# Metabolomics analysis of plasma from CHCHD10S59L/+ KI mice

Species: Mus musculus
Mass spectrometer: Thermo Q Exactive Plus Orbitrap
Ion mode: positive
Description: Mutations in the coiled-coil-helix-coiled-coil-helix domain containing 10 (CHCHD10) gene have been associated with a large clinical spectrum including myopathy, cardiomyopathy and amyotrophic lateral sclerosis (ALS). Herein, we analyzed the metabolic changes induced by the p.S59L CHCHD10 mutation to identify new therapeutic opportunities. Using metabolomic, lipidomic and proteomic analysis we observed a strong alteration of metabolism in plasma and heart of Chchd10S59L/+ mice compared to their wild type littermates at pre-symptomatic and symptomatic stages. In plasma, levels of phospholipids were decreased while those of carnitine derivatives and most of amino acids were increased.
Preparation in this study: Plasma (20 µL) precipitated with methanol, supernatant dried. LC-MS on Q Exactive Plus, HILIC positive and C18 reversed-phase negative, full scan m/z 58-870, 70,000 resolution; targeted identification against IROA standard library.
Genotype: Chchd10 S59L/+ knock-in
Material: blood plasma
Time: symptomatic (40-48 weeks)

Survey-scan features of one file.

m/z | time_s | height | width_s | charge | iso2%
85.029 | 566 | 4.2e5 | 1 | - | -
74.097 | 566 | 8.5e5 | 11 | - | -
58.066 | 567 | 5.3e5 | 1 | - | -
275.124 | 567 | 4.5e5 | 3 | - | -
247.129 | 567 | 2.2e6 | 4 | 1 | -
246.109 | 567 | 1.4e6 | 4 | 1 | -
175.083 | 567 | 6.7e5 | 4 | - | -
145.050 | 567 | 2.6e6 | 1 | - | -
59.074 | 567 | 7.0e5 | 1 | - | -
58.066 | 568 | 1.8e6 | 1 | - | -
510.357 | 568 | 2.7e6 | 4 | 1 | -
480.346 | 568 | 1.7e6 | 4 | 1 | -
720.447 | 568 | 7.5e5 | 2 | 1 | -
102.092 | 569 | 8.2e5 | 3 | - | -
570.357 | 569 | 5.4e5 | 3 | 1 | -
124.087 | 569 | 4.4e5 | 84 | - | -
83.061 | 569 | 2.1e6 | 3 | - | -
59.074 | 569 | 1.0e6 | 1 | - | -
106.087 | 569 | 2.1e6 | 37 | - | -
61.041 | 569 | 6.1e5 | 51 | - | -
114.092 | 569 | 6.1e5 | 28 | - | -
144.102 | 569 | 2.9e6 | 5 | - | -
122.097 | 569 | 2.5e6 | 80 | - | -
330.074 | 569 | 1.0e6 | 3 | - | -
226.105 | 569 | 5.3e5 | 4 | - | -
58.066 | 570 | 2.3e6 | 3 | - | -
60.082 | 570 | 6.6e5 | 5 | - | -
346.048 | 570 | 5.2e5 | 1 | - | -
150.076 | 570 | 4.3e5 | 5 | - | -
102.092 | 570 | 8.8e5 | 2 | - | -
207.131 | 570 | 7.0e5 | 4 | - | -
407.240 | 570 | 2.7e6 | 3 | 1 | -
177.025 | 570 | 7.0e5 | 4 | - | -
87.056 | 571 | 1.8e6 | 2 | - | -
278.124 | 571 | 7.3e5 | 12 | - | -
100.112 | 571 | 5.5e5 | 5 | - | -
316.188 | 571 | 1.0e6 | 5 | - | -
155.043 | 571 | 6.4e5 | 4 | - | -
102.092 | 571 | 7.2e5 | 3 | - | -
116.035 | 571 | 6.5e5 | 3 | - | -
192.069 | 571 | 4.1e5 | 6 | - | -
87.056 | 572 | 1.9e6 | 2 | - | -
86.061 | 572 | 7.9e5 | 11 | - | -
131.090 | 572 | 6.3e5 | 11 | - | -
260.114 | 572 | 6.0e5 | 11 | - | -
572.372 | 572 | 7.3e5 | 3 | 1 | -
524.372 | 572 | 6.7e5 | 3 | - | -
176.129 | 572 | 1.5e6 | 3 | 1 | -
160.097 | 572 | 1.5e6 | 6 | - | -
542.323 | 572 | 1.4e6 | 3 | 1 | -
508.341 | 572 | 7.6e5 | 4 | 1 | -
204.044 | 572 | 4.6e5 | 2 | - | -
88.076 | 572 | 1.4e6 | 1 | - | -
116.035 | 572 | 6.4e5 | 3 | - | -
558.297 | 573 | 8.0e5 | 3 | 1 | -
132.077 | 573 | 1.8e6 | 1 | - | -
87.056 | 573 | 1.2e6 | 2 | - | -
144.066 | 574 | 1.7e6 | 42 | 1 | -
74.097 | 574 | 6.7e5 | 2 | - | -
161.092 | 574 | 1.5e6 | 3 | - | -
125.000 | 574 | 8.1e5 | 5 | - | -
590.323 | 574 | 1.0e6 | 4 | 1 | -
114.067 | 575 | 8.6e5 | 2 | - | -
534.297 | 575 | 2.2e6 | 4 | 1 | 10
478.329 | 575 | 6.8e5 | 4 | - | -
606.297 | 575 | 5.0e5 | 4 | - | -
499.350 | 575 | 1.1e6 | 4 | - | -
217.130 | 576 | 1.9e6 | 4 | - | -
699.412 | 576 | 1.6e6 | 2 | 1 | 16
231.062 | 576 | 2.2e6 | 3 | 1 | -
110.028 | 576 | 1.8e6 | 4 | - | -
571.361 | 576 | 6.3e5 | 2 | - | -
70.066 | 576 | 4.8e5 | 8 | - | -
276.145 | 576 | 8.2e5 | 3 | 1 | -
61.041 | 576 | 6.5e5 | 8 | - | -
561.403 | 576 | 5.0e5 | 3 | 1 | -
88.076 | 577 | 1.2e6 | 2 | - | -
86.061 | 577 | 7.1e5 | 24 | - | -
83.061 | 577 | 2.1e6 | 6 | - | -
154.059 | 577 | 2.2e6 | 5 | - | -
136.049 | 577 | 1.7e6 | 5 | - | -
106.087 | 577 | 1.7e6 | 7 | 1 | -
170.033 | 577 | 1.5e6 | 6 | - | -
536.373 | 577 | 9.3e5 | 5 | 1 | -
525.287 | 578 | 1.0e6 | 2 | 1 | -
285.129 | 578 | 5.3e5 | 3 | - | -
679.443 | 578 | 4.4e5 | 3 | 1 | -
72.056 | 578 | 4.4e5 | 3 | - | -
566.324 | 578 | 6.8e5 | 2 | - | -
582.298 | 578 | 5.1e5 | 4 | - | -
657.449 | 579 | 2.0e6 | 3 | 1 | -
104.108 | 579 | 1.6e6 | 5 | 1 | -
506.361 | 579 | 9.0e5 | 2 | 1 | -
147.085 | 579 | 5.8e5 | 20 | - | -
524.054 | 580 | 4.2e5 | 3 | - | -
677.426 | 580 | 1.2e6 | 4 | 1 | -
218.063 | 580 | 4.4e5 | 3 | - | -
666.428 | 580 | 1.4e6 | 2 | 2 | -
535.357 | 580 | 2.0e6 | 3 | 2 | -
592.348 | 580 | 1.9e6 | 2 | 1 | 19
600.891 | 580 | 1.0e6 | 2 | 2 | -
200.052 | 580 | 9.4e5 | 2 | - | -
303.193 | 580 | 8.0e5 | 3 | 2 | -
862.577 | 580 | 7.7e5 | 2 | 2 | -
545.843 | 580 | 5.8e5 | 3 | - | -
797.041 | 580 | 5.7e5 | 2 | 2 | -
339.210 | 580 | 5.5e5 | 3 | 2 | -
98.985 | 580 | 5.2e5 | 4 | - | -
808.484 | 580 | 4.9e5 | 2 | 1 | -
611.880 | 580 | 4.1e5 | 2 | - | -
546.848 | 581 | 4.2e5 | 2 | - | -
141.066 | 581 | 2.0e6 | 6 | - | -
548.361 | 581 | 7.6e5 | 2 | - | -
568.363 | 581 | 6.5e5 | 3 | 1 | -
665.419 | 581 | 4.8e5 | 2 | 2 | -
653.427 | 582 | 2.3e6 | 3 | 1 | -
153.033 | 582 | 2.3e6 | 6 | 1 | -
152.036 | 582 | 1.9e6 | 7 | - | -
534.346 | 582 | 1.5e6 | 3 | 2 | -
152.039 | 582 | 6.6e5 | 7 | - | -
279.102 | 582 | 4.9e5 | 3 | - | -
128.020 | 582 | 2.5e6 | 6 | - | -
482.326 | 582 | 7.6e5 | 3 | 1 | -
265.016 | 582 | 7.5e5 | 5 | - | -
242.000 | 582 | 6.1e5 | 4 | 1 | 31
110.009 | 583 | 2.6e6 | 8 | - | -
203.007 | 583 | 5.8e5 | 5 | - | -
112.007 | 583 | 4.4e5 | 8 | - | -
192.062 | 583 | 2.4e6 | 6 | - | -
590.332 | 583 | 2.2e6 | 4 | 1 | 17
169.046 | 583 | 1.9e6 | 6 | - | -
83.061 | 583 | 1.9e6 | 3 | - | -
123.041 | 583 | 8.4e5 | 6 | - | -
794.018 | 583 | 7.9e5 | 3 | 2 | -
504.346 | 583 | 4.6e5 | 2 | - | -
544.828 | 583 | 4.3e5 | 2 | - | -
234.098 | 584 | 1.1e6 | 34 | - | -
287.111 | 584 | 1.1e6 | 4 | 1 | -
98.985 | 585 | 4.1e5 | 5 | - | -
74.097 | 585 | 6.2e5 | 9 | - | -
512.363 | 585 | 9.4e5 | 4 | - | -
345.702 | 585 | 6.9e5 | 3 | 2 | -
72.082 | 585 | 4.8e5 | 11 | - | -
61.041 | 586 | 6.0e5 | 13 | - | -
267.023 | 586 | 5.3e5 | 3 | - | -
156.102 | 586 | 4.0e5 | 4 | - | -
538.424 | 586 | 8.3e5 | 3 | 1 | -
70.066 | 586 | 4.3e5 | 8 | - | -
532.338 | 586 | 1.1e6 | 3 | - | -
548.313 | 586 | 1.1e6 | 3 | 1 | 10
690.397 | 586 | 6.4e5 | 2 | 1 | 23
122.097 | 587 | 2.2e6 | 15 | - | -
483.155 | 587 | 7.7e5 | 3 | 1 | 28
185.033 | 588 | 2.7e6 | 3 | - | -
106.087 | 588 | 1.6e6 | 6 | - | -
151.048 | 588 | 1.1e6 | 3 | - | -
337.098 | 588 | 7.1e5 | 3 | 1 | 19
326.101 | 588 | 4.4e5 | 3 | 2 | -
217.049 | 588 | 4.2e5 | 7 | - | -
524.372 | 588 | 1.1e6 | 3 | - | -
102.056 | 588 | 1.0e6 | 5 | - | -
651.412 | 588 | 9.1e5 | 3 | - | -
461.186 | 588 | 7.7e5 | 3 | 1 | -
152.032 | 588 | 7.3e5 | 4 | - | -
413.093 | 588 | 6.8e5 | 5 | - | -
501.748 | 588 | 4.5e5 | 3 | 2 | -
104.108 | 588 | 2.5e6 | 2 | - | -
428.713 | 588 | 8.3e5 | 3 | - | -
429.714 | 588 | 4.0e5 | 2 | - | -
688.381 | 589 | 1.9e6 | 3 | 1 | 18
148.074 | 589 | 1.4e6 | 5 | - | -
346.058 | 589 | 4.0e5 | 3 | - | -
131.047 | 589 | 3.9e5 | 4 | - | -
790.994 | 589 | 1.3e6 | 2 | 2 | -
429.215 | 589 | 5.6e5 | 3 | - | -
570.342 | 590 | 8.2e5 | 5 | - | -
230.096 | 590 | 6.0e5 | 3 | - | -
688.881 | 590 | 5.9e5 | 1 | - | -
615.352 | 590 | 4.0e5 | 3 | 2 | -
344.694 | 590 | 1.4e6 | 3 | 1 | -
588.317 | 590 | 9.0e5 | 3 | 1 | -
468.310 | 590 | 6.3e5 | 3 | - | -
420.287 | 590 | 5.8e5 | 4 | - | -
316.224 | 590 | 5.5e5 | 3 | - | -
210.073 | 590 | 5.0e5 | 7 | - | -
520.653 | 590 | 4.9e5 | 3 | - | -
219.135 | 590 | 4.0e5 | 3 | - | -
778.994 | 590 | 1.2e6 | 2 | 2 | -
83.061 | 590 | 2.1e6 | 7 | - | -
143.082 | 590 | 1.9e6 | 5 | 1 | -
502.327 | 590 | 8.8e5 | 3 | 1 | -
766.994 | 591 | 1.9e6 | 3 | 2 | -
520.828 | 591 | 7.7e5 | 2 | - | -
345.195 | 591 | 5.0e5 | 4 | - | -
83.061 | 591 | 1.7e6 | 3 | - | -
98.985 | 591 | 9.2e5 | 3 | - | -
627.411 | 591 | 5.5e5 | 5 | - | -
332.694 | 592 | 1.5e6 | 5 | 2 | -
664.380 | 592 | 1.2e6 | 5 | 1 | -
496.624 | 592 | 6.4e5 | 3 | 1 | -
496.052 | 592 | 1.4e6 | 3 | 1 | -
149.101 | 592 | 8.9e5 | 258 | - | -
289.178 | 592 | 7.0e5 | 4 | - | -
509.327 | 592 | 4.7e5 | 4 | - | -
478.331 | 593 | 2.0e6 | 3 | 1 | -
98.985 | 593 | 9.2e5 | 3 | - | -
125.000 | 593 | 1.3e6 | 5 | - | -
591.349 | 593 | 7.3e5 | 2 | 2 | -
106.087 | 593 | 1.7e6 | 13 | - | -
496.637 | 593 | 9.9e5 | 3 | 1 | -
803.982 | 593 | 4.7e5 | 3 | 2 | -
102.092 | 594 | 6.0e5 | 5 | - | -
416.714 | 594 | 5.2e5 | 5 | - | -
192.062 | 594 | 2.1e6 | 9 | - | -
518.812 | 594 | 5.5e5 | 3 | - | -
536.298 | 594 | 7.1e5 | 5 | - | -
522.358 | 594 | 6.7e5 | 4 | - | -
160.097 | 595 | 1.9e6 | 5 | 1 | -
568.326 | 595 | 1.3e6 | 4 | 1 | -
506.317 | 595 | 4.7e5 | 2 | - | -
200.092 | 595 | 8.2e5 | 4 | - | -
516.308 | 596 | 1.8e6 | 4 | - | -
74.097 | 596 | 7.3e5 | 2 | - | -
72.082 | 596 | 5.8e5 | 3 | - | -
191.041 | 596 | 4.6e5 | 1 | - | -
497.160 | 596 | 1.2e6 | 4 | 1 | -
532.282 | 596 | 1.0e6 | 4 | - | -
279.171 | 596 | 1.4e6 | 3 | 1 | -
510.393 | 597 | 2.2e6 | 4 | 1 | 5
517.311 | 597 | 5.2e5 | 4 | - | -
287.111 | 597 | 1.6e6 | 4 | 1 | -
159.113 | 597 | 7.4e5 | 4 | 1 | -
86.061 | 598 | 5.8e5 | 6 | - | -
70.066 | 599 | 5.5e5 | 3 | - | -
584.336 | 599 | 7.2e5 | 4 | 1 | -
160.134 | 600 | 7.9e5 | 9 | 1 | -
90.056 | 600 | 4.6e5 | 10 | - | -
114.067 | 600 | 1.3e6 | 9 | - | -
72.082 | 601 | 8.4e5 | 7 | - | -
316.224 | 601 | 1.3e6 | 4 | 1 | -
88.076 | 602 | 1.6e6 | 30 | - | -
74.097 | 602 | 9.5e5 | 19 | - | -
130.050 | 603 | 1.8e6 | 6 | - | -
122.097 | 604 | 2.0e6 | 10 | - | -
540.368 | 604 | 1.1e6 | 3 | 1 | -
114.092 | 604 | 5.8e5 | 28 | - | -
84.045 | 604 | 6.5e5 | 7 | - | -
149.024 | 604 | 5.4e5 | 7 | - | -
534.321 | 605 | 2.0e6 | 6 | 1 | -
176.165 | 605 | 1.3e6 | 4 | - | -
584.361 | 605 | 4.9e5 | 3 | - | -
245.162 | 605 | 4.1e5 | 4 | - | -
122.097 | 605 | 2.4e6 | 2 | - | -
119.090 | 605 | 1.5e6 | 1 | - | -
103.040 | 606 | 2.5e6 | 5 | - | -
59.073 | 606 | 1.5e6 | 2 | - | -
60.081 | 606 | 9.0e5 | 5 | - | -
85.029 | 606 | 5.7e5 | 3 | - | -
162.382 | 606 | 4.7e5 | 5 | - | -
138.055 | 606 | 2.6e6 | 1 | - | -
124.087 | 606 | 5.4e5 | 8 | - | -
560.337 | 606 | 1.2e6 | 4 | 1 | -
203.007 | 606 | 4.9e5 | 24 | - | -
578.349 | 606 | 4.0e5 | 4 | - | -
83.061 | 607 | 2.2e6 | 16 | - | -
200.069 | 607 | 4.1e5 | 5 | - | -
184.095 | 607 | 5.6e5 | 4 | - | -
59.074 | 608 | 1.6e6 | 4 | - | -
469.313 | 608 | 1.3e6 | 3 | - | -
158.154 | 608 | 4.7e5 | 19 | - | -
299.161 | 608 | 5.2e5 | 3 | - | -
118.053 | 608 | 1.9e6 | 1 | - | -
118.119 | 608 | 8.3e5 | 2 | - | -
170.118 | 608 | 4.9e5 | 2 | - | -
223.989 | 608 | 4.7e5 | 11 | - | -
175.108 | 608 | 1.5e6 | 7 | - | -
162.169 | 608 | 1.1e6 | 4 | - | -
128.071 | 609 | 2.1e6 | 352 | - | -
320.227 | 609 | 5.8e5 | 5 | - | -
136.112 | 609 | 4.5e5 | 244 | - | -
538.353 | 609 | 1.8e6 | 8 | - | -
298.183 | 609 | 5.0e5 | 3 | - | -
196.074 | 609 | 4.7e5 | 4 | - | -
171.150 | 609 | 5.1e5 | 255 | - | -
112.076 | 610 | 7.8e5 | 7 | - | -
160.122 | 610 | 4.8e5 | 5 | - | -
230.187 | 610 | 4.6e5 | 4 | - | -
122.097 | 610 | 2.6e6 | 295 | 1 | -
273.122 | 610 | 2.2e6 | 4 | 1 | -
539.355 | 610 | 4.9e5 | 4 | - | -
277.117 | 610 | 4.0e5 | 3 | - | -
159.115 | 610 | 5.3e5 | 5 | - | -
180.100 | 610 | 5.1e5 | 5 | - | -
132.102 | 611 | 2.2e6 | 35 | - | -
313.153 | 611 | 6.0e5 | 4 | - | -
120.102 | 611 | 4.7e5 | 38 | - | -
176.140 | 611 | 4.4e5 | 5 | - | -
297.179 | 611 | 2.4e6 | 4 | - | -
255.135 | 611 | 1.6e6 | 3 | - | -
315.229 | 611 | 7.2e5 | 3 | - | -
83.061 | 611 | 1.8e6 | 3 | - | -
184.072 | 612 | 7.1e5 | 3 | - | -
172.133 | 612 | 4.9e5 | 5 | - | -
189.124 | 612 | 9.9e5 | 5 | - | -
61.041 | 612 | 7.3e5 | 17 | - | -
196.097 | 612 | 1.1e6 | 3 | - | -
86.061 | 613 | 9.4e5 | 18 | - | -
262.129 | 613 | 6.4e5 | 4 | - | -
118.122 | 614 | 5.0e5 | 2 | - | -
106.087 | 615 | 1.7e6 | 19 | - | -
279.171 | 615 | 7.1e5 | 3 | 1 | -
83.061 | 615 | 1.6e6 | 2 | - | -
174.113 | 615 | 5.8e5 | 3 | - | -
191.103 | 615 | 5.8e5 | 5 | - | -
558.321 | 615 | 5.1e5 | 4 | 1 | -
606.372 | 615 | 4.7e5 | 5 | - | -
118.122 | 615 | 4.2e5 | 2 | - | -
152.071 | 615 | 1.2e6 | 4 | - | -
664.385 | 615 | 5.2e5 | 3 | 1 | -
162.092 | 615 | 4.3e5 | 4 | - | -
84.045 | 616 | 4.3e5 | 2 | - | -
512.336 | 617 | 2.3e6 | 4 | 1 | 5
104.108 | 617 | 1.1e6 | 1 | - | -
61.041 | 617 | 5.5e5 | 2 | - | -
83.061 | 618 | 2.0e6 | 4 | - | -
176.129 | 618 | 1.7e6 | 4 | 1 | -
74.097 | 618 | 8.9e5 | 6 | 1 | -
102.092 | 618 | 5.6e5 | 46 | - | -
114.092 | 618 | 5.2e5 | 2 | - | -
104.108 | 618 | 1.3e6 | 2 | - | -
72.082 | 618 | 7.5e5 | 6 | - | -
267.664 | 619 | 1.4e6 | 4 | 2 | -
213.124 | 619 | 8.8e5 | 7 | 1 | -
187.108 | 619 | 3.9e5 | 3 | - | -
189.124 | 619 | 2.9e6 | 4 | 1 | -
61.041 | 619 | 6.2e5 | 6 | - | -
130.050 | 619 | 4.0e5 | 7 | - | -
152.038 | 620 | 8.6e5 | 3 | - | -
72.082 | 621 | 7.4e5 | 3 | - | -
182.058 | 621 | 1.7e6 | 3 | - | -
84.045 | 621 | 4.0e5 | 9 | - | -
84.081 | 621 | 1.2e6 | 4 | - | -
58.066 | 621 | 8.5e5 | 2 | - | -
114.092 | 621 | 6.3e5 | 9 | - | -
145.100 | 622 | 2.1e6 | 4 | 1 | -
287.197 | 622 | 2.0e6 | 3 | 1 | -
267.135 | 622 | 6.6e5 | 3 | - | -
260.168 | 622 | 4.2e5 | 2 | - | -
83.061 | 622 | 2.0e6 | 3 | - | -
204.124 | 622 | 1.3e6 | 2 | - | -
160.134 | 622 | 5.0e5 | 3 | - | -
192.069 | 622 | 3.9e5 | 225 | - | -
58.066 | 622 | 8.8e5 | 2 | - | -
110.009 | 622 | 2.0e6 | 46 | - | -
518.326 | 622 | 1.3e6 | 4 | 1 | -
547.387 | 623 | 1.2e6 | 3 | 1 | -
129.066 | 623 | 1.7e6 | 4 | - | -
74.097 | 623 | 1.1e6 | 22 | - | -
259.666 | 623 | 9.9e5 | 4 | - | -
152.036 | 624 | 1.2e6 | 31 | - | -
72.082 | 624 | 7.5e5 | 2 | - | -
144.056 | 624 | 4.5e5 | 3 | - | -
538.353 | 624 | 1.2e6 | 7 | - | -
83.061 | 625 | 1.8e6 | 36 | - | -
106.087 | 625 | 1.7e6 | 38 | - | -
112.076 | 625 | 6.2e5 | 3 | - | -
61.041 | 625 | 5.0e5 | 2 | - | -
110.072 | 625 | 4.7e5 | 3 | - | -
572.298 | 625 | 7.5e5 | 3 | 1 | -
86.061 | 625 | 5.9e5 | 8 | - | -
72.082 | 626 | 7.8e5 | 37 | - | -
114.067 | 626 | 5.8e5 | 10 | - | -
286.646 | 627 | 5.5e5 | 3 | - | -
61.041 | 627 | 5.3e5 | 2 | - | -
511.324 | 627 | 5.2e5 | 9 | - | -
70.066 | 627 | 4.6e5 | 13 | - | -
510.321 | 629 | 1.9e6 | 9 | - | -
61.041 | 629 | 5.7e5 | 2 | - | -
191.103 | 630 | 6.8e5 | 4 | 1 | -
152.071 | 630 | 5.9e5 | 5 | 1 | -
112.076 | 630 | 1.4e6 | 5 | - | -
197.090 | 630 | 7.8e5 | 3 | 1 | -
114.067 | 630 | 3.9e5 | 1 | - | -
130.050 | 631 | 4.1e5 | 3 | - | -
219.098 | 632 | 1.2e6 | 4 | 1 | -
650.369 | 632 | 5.5e5 | 3 | 1 | 9
86.061 | 632 | 6.1e5 | 6 | - | -
204.124 | 633 | 2.7e6 | 2 | 1 | -
114.067 | 633 | 1.4e6 | 2 | 1 | -
147.077 | 633 | 7.9e5 | 2 | - | -
160.134 | 633 | 7.9e5 | 2 | 1 | -
130.050 | 633 | 6.7e5 | 1 | - | -
223.989 | 633 | 4.8e5 | 2 | 1 | -
90.056 | 633 | 3.9e5 | 3 | - | -
114.092 | 633 | 5.1e5 | 7 | 1 | -
590.311 | 633 | 1.7e6 | 3 | 1 | -
61.041 | 634 | 5.4e5 | 5 | - | -
508.305 | 634 | 8.5e5 | 5 | - | -
592.327 | 636 | 8.7e5 | 5 | 1 | -
61.041 | 636 | 5.5e5 | 2 | - | -
